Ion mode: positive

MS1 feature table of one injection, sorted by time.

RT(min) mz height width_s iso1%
4.83 315.164 1.4e5 25 -
4.83 348.092 1.2e5 48 -
4.83 586.140 1.0e5 21 -
4.83 213.160 9.9e4 126 -
4.83 230.066 8.2e4 66 -
4.83 138.056 7.3e4 66 -
4.83 618.166 6.9e4 7 -
4.83 258.080 6.9e4 15 -
4.86 600.157 2.1e5 27 -
4.86 415.065 1.8e5 97 -
4.86 455.057 1.8e5 61 -
4.86 200.176 1.1e5 16 -
4.86 279.058 9.4e4 10 -
4.86 244.081 8.2e4 63 -
4.86 217.071 7.5e4 22 -
4.86 197.056 6.7e4 12 -
4.86 85.028 6.2e4 12 -
4.86 616.151 6.2e4 22 -
4.86 363.103 4.8e4 13 -
4.88 149.064 1.7e5 58 -
4.88 632.183 1.2e5 31 -
4.88 248.076 1.1e5 109 -
4.88 527.200 7.7e4 30 -
4.88 318.081 7.6e4 27 -
4.88 227.102 6.5e4 7 -
4.91 202.071 4.2e5 25 -
4.91 343.063 1.6e5 25 -
4.91 600.241 1.3e5 34 -
4.91 272.087 1.2e5 45 -
4.91 288.082 1.1e5 82 -
4.91 506.116 9.8e4 52 -
4.91 300.201 6.2e4 18 -
4.93 429.080 1.7e5 19 -
4.93 337.146 1.0e5 27 -
4.93 228.123 9.9e4 119 -
4.93 441.123 9.1e4 31 -
4.93 331.130 7.8e4 12 -
4.93 508.116 7.4e4 13 -
4.93 556.168 6.2e4 42 -
4.96 137.071 3.3e5 24 -
4.96 174.089 2.7e5 21 -
4.96 173.098 2.4e5 20 -
4.96 229.082 2.1e5 40 -
4.96 539.198 1.1e5 30 -
4.96 248.169 1.1e5 129 -
4.96 142.050 1.1e5 48 -
4.96 321.081 1.1e5 46 -
4.96 523.205 1.0e5 28 -
4.96 466.200 7.7e4 18 -
4.96 276.071 7.2e4 10 -
4.96 172.060 6.5e4 51 -
4.96 268.103 6.3e4 7 -
4.96 128.071 6.3e4 18 -
4.96 188.075 6.2e4 10 -
4.96 217.118 5.5e4 22 -
4.96 149.071 5.3e4 15 -
4.98 250.092 3.3e5 36 -
4.98 465.151 1.1e5 43 -
4.98 512.178 1.0e5 26 -
4.98 199.089 9.3e4 12 -
4.98 256.175 6.3e4 25 -
5.01 445.075 7.7e4 31 -
5.03 173.100 2.2e5 23 -
5.03 173.084 2.1e5 16 -
5.03 309.100 1.3e5 38 -
5.03 173.082 1.0e5 23 -
5.03 550.210 9.4e4 29 -
5.03 173.152 9.3e4 20 -
5.03 252.034 8.9e4 46 -
5.06 232.081 3.1e5 35 -
5.06 615.227 1.2e5 42 -
5.06 169.134 1.0e5 67 -
5.06 114.091 1.0e5 72 -
5.06 272.075 6.1e4 24 -
5.06 123.092 5.6e4 26 -
5.08 554.188 1.6e5 21 -
5.08 545.211 1.4e5 23 -
5.08 381.186 9.0e4 18 -
5.08 633.251 7.0e4 35 -
5.08 125.090 6.5e4 9 -
5.11 420.149 4.0e5 55 -
5.11 623.241 3.1e5 26 -
5.11 538.193 2.8e5 24 -
5.11 541.192 2.6e5 38 -
5.11 583.203 2.3e5 45 -
5.11 754.335 2.2e5 38 -
5.11 570.183 2.1e5 54 37
5.11 638.207 1.8e5 44 -
5.11 747.317 1.8e5 38 -
5.11 503.200 1.3e5 27 -
5.11 209.092 1.1e5 27 -
5.11 391.170 9.6e4 27 -
5.11 561.205 9.4e4 18 -
5.11 514.157 9.3e4 50 -
5.11 753.337 9.0e4 17 -
5.11 510.162 8.6e4 21 -
5.11 496.146 8.4e4 47 -
5.11 296.097 8.2e4 51 -
5.11 190.050 7.0e4 216 -
5.11 193.134 5.3e4 17 -
5.11 377.250 5.0e4 9 -
5.13 523.181 1.8e5 51 -
5.13 548.209 1.6e5 26 -
5.13 138.091 9.9e4 47 -
5.13 387.187 8.4e4 32 -
5.13 147.092 8.2e4 73 -
5.13 164.143 8.1e4 90 -
5.13 330.079 8.1e4 57 -
5.13 622.244 7.9e4 17 -
5.13 139.076 6.9e4 29 -
5.13 537.198 6.1e4 14 -
5.13 126.055 5.6e4 26 -
5.16 531.195 3.6e5 49 25
5.16 602.210 3.0e5 54 33
5.16 132.097 1.0e5 15 -
5.16 559.189 1.0e5 45 -
5.16 139.113 9.7e4 21 -
5.16 381.131 7.3e4 17 -
5.18 496.183 2.1e5 51 24
5.18 552.173 2.1e5 47 -
5.18 337.160 1.9e5 26 -
5.18 344.177 1.5e5 23 -
5.18 421.153 9.9e4 51 -
5.18 569.210 8.2e4 38 -
5.18 304.299 7.7e4 48 -
5.18 601.213 7.6e4 41 -
5.18 527.200 7.5e4 20 -
5.18 673.281 6.8e4 9 -
5.18 624.244 6.7e4 11 -
5.18 223.092 6.6e4 29 -
5.18 123.100 6.6e4 9 -
5.18 85.028 4.4e4 14 -
5.21 427.166 2.1e5 52 -
5.21 281.134 2.0e5 55 -
5.21 609.226 1.8e5 55 -
5.21 590.219 1.3e5 47 -
5.21 189.059 1.2e5 60 -
5.21 228.048 1.0e5 47 -
5.21 495.185 6.7e4 44 -
5.21 214.118 6.4e4 17 -
5.21 246.060 5.7e4 15 -
5.21 680.298 5.6e4 14 -
5.21 215.139 4.9e4 24 -
5.21 364.087 4.7e4 29 -
5.23 585.202 3.0e5 48 -
5.23 202.180 9.1e4 52 -
5.23 588.194 7.6e4 26 -
5.23 221.121 7.0e4 17 -
5.23 639.210 5.3e4 15 -
5.23 420.094 5.0e4 14 -
5.26 645.223 1.1e5 38 -
5.26 147.055 8.4e4 99 -
5.26 371.315 7.5e4 103 -
5.28 230.113 3.0e5 24 -
5.28 86.060 1.9e5 45 -
5.28 529.095 1.4e5 61 -
5.28 235.092 1.2e5 36 -
5.28 266.087 8.5e4 91 -
5.28 208.154 7.5e4 50 -
5.28 508.116 7.4e4 18 -
5.28 473.264 6.9e4 18 -
5.28 163.133 6.2e4 33 -
5.28 524.140 6.1e4 14 -
5.28 298.096 4.2e4 9 -
5.31 130.086 6.9e4 61 -
5.31 204.050 5.1e4 9 -
5.31 283.274 4.6e4 11 -
5.31 326.108 4.5e4 15 -
5.31 142.086 4.0e4 15 -
5.33 172.080 6.8e4 21 -
5.33 460.087 6.0e4 15 -
5.33 149.071 5.3e4 14 -
5.33 125.090 5.2e4 30 -
5.33 311.037 3.9e4 9 -
5.36 426.104 2.9e5 8 -
5.36 367.134 2.4e5 29 -
5.36 243.097 7.2e4 51 -
5.36 158.081 5.2e4 17 -
5.36 146.045 4.2e4 15 -
5.41 163.071 6.8e4 15 -
5.41 128.034 4.6e4 15 -
5.43 130.061 2.4e5 64 -
5.43 216.098 5.5e4 9 -
5.46 156.066 4.9e4 14 -
5.46 619.234 4.0e4 11 -
5.48 229.199 4.9e4 10 -
5.51 317.097 6.0e4 18 -
5.51 537.166 5.5e4 26 -
5.51 114.055 4.9e4 26 -
5.51 169.097 4.4e4 15 -
5.53 286.139 1.6e5 88 -
5.53 203.066 5.9e4 28 -
5.56 348.161 1.8e5 31 -
5.56 261.155 1.7e5 49 -
5.56 320.108 1.5e5 33 -
5.56 557.207 1.2e5 25 -
5.56 370.233 1.2e5 45 -
5.56 694.314 8.2e4 15 -
5.56 193.090 6.5e4 32 -
5.56 245.113 4.9e4 9 -
